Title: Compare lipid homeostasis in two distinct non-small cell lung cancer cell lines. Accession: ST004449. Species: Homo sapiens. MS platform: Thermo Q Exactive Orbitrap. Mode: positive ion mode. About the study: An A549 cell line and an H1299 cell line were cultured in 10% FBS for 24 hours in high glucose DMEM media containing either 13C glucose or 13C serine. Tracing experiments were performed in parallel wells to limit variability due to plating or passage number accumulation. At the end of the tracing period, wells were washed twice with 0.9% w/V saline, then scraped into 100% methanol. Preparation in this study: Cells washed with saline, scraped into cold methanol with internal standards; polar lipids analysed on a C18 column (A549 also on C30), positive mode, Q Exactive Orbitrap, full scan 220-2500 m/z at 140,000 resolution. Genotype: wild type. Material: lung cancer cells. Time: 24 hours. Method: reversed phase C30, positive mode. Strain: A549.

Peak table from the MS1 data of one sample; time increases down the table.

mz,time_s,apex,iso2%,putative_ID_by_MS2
416.2098,97,1.8e6,9,
231.1374,98,1.5e6,5,
345.0870,99,1.6e6,-,
346.9818,103,1.8e6,-,
617.4340,106,1.5e6,-,
748.5239,106,1.4e6,-,
661.4601,106,1.4e6,-,
284.2068,107,2.2e6,-,
240.1806,107,2.0e6,-,C10H22O5 [M+NH4]+
675.4759,107,1.7e6,-,
704.4959,107,1.6e6,-,
573.4080,107,1.4e6,-,
701.6195,108,1.1e7,20,
681.6509,108,6.2e6,-,C42H85N2O4+
746.6777,108,4.4e6,14,
226.1802,108,4.3e6,-,
266.1727,108,2.4e6,-,
244.1907,108,1.9e6,-,C13H26NO3+
631.4501,108,1.6e6,-,
660.4699,108,1.5e6,-,
733.5186,108,1.4e6,-,
560.4009,108,1.4e6,-,
414.3063,108,1.4e6,-,C19H44NO8+
723.6017,108,5.3e6,12,
228.1958,113,4.2e6,-,C13H26NO2+
279.0933,115,2.3e7,2,
432.2382,116,1.4e6,-,
360.1804,120,1.4e7,3,
346.1648,120,2.3e6,-,
315.1225,120,1.9e6,-,
406.2799,124,1.7e6,-,
304.2998,127,4.8e6,2,C21H38N [M]+
388.2118,132,6.0e6,-,
389.2151,133,1.5e6,-,
429.2821,136,2.3e6,-,
475.3241,136,1.7e6,-,
332.3312,138,3.9e6,3,C23H42N+
682.3641,271,2.2e6,-,
496.3404,281,2.2e6,-,LPC 16:0; C24H50NO7P [M+H]+
361.3136,334,1.8e6,-,
315.2530,335,2.7e6,2,Dibutyl sebacate; C18H34O4 [M+H]+
360.3109,335,7.8e6,-,
524.3718,490,2.6e6,6,LPC 18:0; C26H54NO7P [M+H]+
431.3845,555,5.0e6,-,
431.3845,619,4.1e6,-,
436.3420,709,1.5e7,4,C26H46NO4+
391.2840,709,5.9e6,4,
416.3732,722,1.8e7,4,
371.3153,723,4.1e6,-,Di(2-ethylhexyl) adipate; C22H42O4 [M+H]+
381.2972,744,2.8e6,-,
762.6713,745,1.6e6,-,
748.6827,753,7.5e6,-,
702.6217,754,3.1e7,-,
732.6612,756,4.0e6,-,
760.6931,757,2.3e6,-,
701.6187,758,6.4e7,-,
746.6767,758,5.6e7,-,
703.6250,758,8.2e6,2,
723.6007,759,2.0e6,11,
681.6506,763,4.8e7,12,C42H85N2O4+
732.6611,808,8.5e6,-,
733.6646,816,4.1e6,-,
726.7090,818,2.5e6,-,C44H92N3O4+
701.6188,820,1.5e8,13,
746.6768,820,1.1e8,14,
681.6506,820,1.1e8,12,C42H85N2O4+
665.5948,820,3.1e6,-,
761.6961,823,2.8e6,-,
684.6594,828,2.3e6,-,
729.6498,843,3.0e6,12,
811.7032,845,2.0e6,-,
791.7346,846,1.5e6,20,
760.6930,847,5.5e6,-,
723.6007,851,7.5e6,13,
745.6577,851,4.6e6,-,
338.3414,853,2.8e6,-,
562.4019,858,1.5e6,9,
699.6038,871,2.1e6,-,
744.6621,874,2.1e6,-,
729.6502,875,8.0e6,13,
774.7082,876,7.2e6,-,
709.6813,879,2.8e6,-,C44H89N2O4+
419.3154,879,1.7e6,-,C26H43O4+
464.3734,889,3.6e6,-,
472.4360,935,1.9e6,6,
406.2797,941,3.1e6,-,C20H40NO7+
366.3728,941,1.6e6,-,C24H48NO+
702.6494,952,2.1e7,13,
657.5931,952,1.6e7,11,C42H77N2O3+
637.6243,954,7.5e6,10,C40H81N2O3+
675.5441,954,5.2e6,12,SM 32:1;O2; C37H75N2O6P [M+H]+
678.5073,963,2.1e6,21,PC 28:0; C36H72NO8P [M+H]+
639.5813,967,3.5e6,-,
702.6496,968,6.0e7,13,
657.5931,968,4.8e7,11,C42H77N2O3+
701.5622,968,8.7e6,13,
689.6384,969,2.2e6,-,
637.6244,972,2.1e7,10,C40H81N2O3+
531.4079,973,5.7e6,5,
576.4657,973,3.2e6,6,C32H66NO5S+
707.5322,982,2.4e6,29,
715.5594,983,1.6e6,80,
704.5224,984,4.5e6,20,
713.5525,984,1.5e6,-,
714.5564,984,1.5e6,-,
728.6667,985,2.1e7,-,
683.6091,985,1.6e7,-,
714.6514,986,1.5e6,-,
663.6400,989,5.5e6,-,
877.6359,989,1.7e6,-,
730.5389,990,4.0e6,20,
733.5483,990,3.6e6,19,
855.6535,990,3.5e6,14,
448.2904,994,1.6e6,-,
689.5592,995,5.1e6,12,
631.4963,999,5.6e6,10,
586.4382,999,4.6e6,8,
671.6088,1003,2.8e6,11,
628.5292,1003,1.5e6,-,
692.5227,1003,1.5e6,16,PC 29:0; C37H74NO8P [M+H]+
783.5641,1004,2.6e6,-,
781.5572,1004,2.1e6,-,
780.5537,1007,4.1e6,-,PC 36:5; C44H78NO8P [M+H]+
784.5675,1007,1.4e6,-,
693.6004,1010,6.7e6,11,
652.4491,1010,3.7e6,10,
715.5821,1010,3.3e6,6,
675.5901,1010,3.1e6,8,
806.5697,1010,2.5e6,-,PC 38:6; C46H80NO8P [M+H]+
721.5486,1010,1.7e6,20,
607.3911,1010,1.6e6,11,
1194.8189,1015,4.4e6,34,
1222.8499,1015,3.5e6,35,
586.4381,1016,1.7e6,11,
718.5383,1019,2.9e6,-,
744.5541,1024,1.7e6,-,
730.5395,1025,4.5e6,18,
756.5534,1025,2.9e6,-,
747.5657,1025,1.7e6,-,
759.5632,1026,2.5e6,22,
725.5571,1029,3.3e6,19,
814.5954,1029,1.6e6,-,
731.6847,1030,1.9e8,5,
716.6661,1030,2.5e7,-,
744.6970,1030,1.9e7,-,
711.6013,1030,1.4e7,90,
806.5692,1030,8.8e6,29,PC 38:6; C46H80NO8P [M+H]+
715.6148,1030,8.7e6,66,
809.5795,1030,5.6e6,-,
817.6061,1030,2.5e6,102,
815.5999,1030,2.1e6,-,
821.6202,1030,2.0e6,40,
725.6492,1030,1.7e6,62,
703.5746,1031,1.2e8,13,
709.5941,1031,1.1e7,-,
707.6078,1031,4.7e6,-,
723.5775,1031,3.5e6,-,
707.5854,1031,3.4e6,-,
743.6835,1031,2.4e6,-,
723.6406,1031,2.3e6,-,
795.7089,1032,2.2e6,25,
384.3257,1033,2.2e6,-,
685.6239,1033,4.9e8,12,C44H81N2O3+
730.6818,1033,3.6e8,-,
667.6125,1033,2.9e7,12,
835.5953,1033,4.6e6,-,
742.6814,1033,4.6e6,-,
719.6282,1033,3.3e6,72,
718.6730,1033,3.1e6,-,
665.6556,1034,2.1e8,11,C42H85N2O3+
710.7130,1034,7.8e6,14,
832.5850,1034,4.5e6,-,PC 40:7; C48H82NO8P [M+H]+
647.6434,1034,3.0e6,15,
727.6084,1035,4.8e6,-,
879.6525,1035,3.2e6,19,
706.5378,1036,2.1e7,20,PC 30:0; C38H76NO8P [M+H]+
709.5480,1036,1.1e7,39,
717.5750,1036,1.1e7,87,
716.5719,1036,9.3e6,-,
715.5680,1036,9.3e6,-,
714.5649,1036,8.9e6,-,
721.5886,1036,7.6e6,-,
712.5581,1036,6.5e6,-,
713.5614,1036,6.4e6,-,
723.5971,1036,5.6e6,95,
729.6165,1036,3.3e6,-,
764.5228,1040,1.9e6,32,
767.5331,1041,2.7e6,20,
743.5902,1042,2.5e7,-,
739.5767,1042,1.3e7,-,
735.5634,1043,5.1e7,24,
745.5969,1043,2.1e7,67,
741.5835,1044,1.9e7,-,
793.5499,1044,2.8e6,22,
790.5399,1044,1.9e6,25,
729.5899,1045,2.8e6,-,
785.5790,1046,2.5e7,-,
793.6058,1046,9.9e6,102,
792.6026,1046,8.3e6,-,
791.5994,1046,7.4e6,-,
